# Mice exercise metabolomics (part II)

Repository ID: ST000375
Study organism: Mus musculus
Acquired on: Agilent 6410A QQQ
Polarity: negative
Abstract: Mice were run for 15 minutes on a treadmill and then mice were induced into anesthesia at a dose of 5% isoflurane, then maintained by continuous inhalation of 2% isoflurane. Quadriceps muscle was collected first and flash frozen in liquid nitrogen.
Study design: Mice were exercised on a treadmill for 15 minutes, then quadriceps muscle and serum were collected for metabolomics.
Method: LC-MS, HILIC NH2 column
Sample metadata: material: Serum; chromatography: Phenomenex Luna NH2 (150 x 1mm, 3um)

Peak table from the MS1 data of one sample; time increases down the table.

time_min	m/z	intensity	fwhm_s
5.50	435.045	1.1e3	13
5.50	437.049	9.6e2	13
5.50	136.892	9.6e2	67
5.52	193.055	2.2e3	47
5.54	161.046	1.8e3	58
5.54	274.053	1.8e3	20
5.54	330.977	8.5e2	9
5.55	180.992	1.3e3	20
5.55	318.099	1.1e3	25
5.57	315.255	3.0e3	24
5.57	888.575	2.8e3	20
5.57	351.229	2.1e3	18
5.57	248.047	1.4e3	6
5.57	345.091	1.3e3	32
5.57	199.170	1.0e3	23
5.57	907.531	9.4e2	23
5.57	874.644	9.0e2	26
5.57	325.018	8.6e2	12
5.59	910.555	1.7e3	22
5.59	263.058	1.3e3	36
5.59	865.580	8.4e2	35
5.60	176.044	1.9e3	7
5.60	494.971	1.0e3	20
5.60	149.049	9.9e2	15
5.60	293.078	8.7e2	19
5.60	194.988	8.2e2	15
5.62	988.584	1.6e3	40
5.62	280.985	1.2e3	26
5.62	417.077	1.1e3	11
5.62	217.122	8.3e2	9
5.64	908.538	2.2e3	18
5.64	217.033	1.9e3	11
5.64	906.529	1.7e3	21
5.64	889.581	1.3e3	21
5.64	112.051	1.1e3	24
5.65	141.017	1.7e3	55
5.65	230.987	1.5e3	57
5.65	325.023	9.0e2	20
5.65	168.041	8.3e2	8
5.67	435.048	1.2e3	20
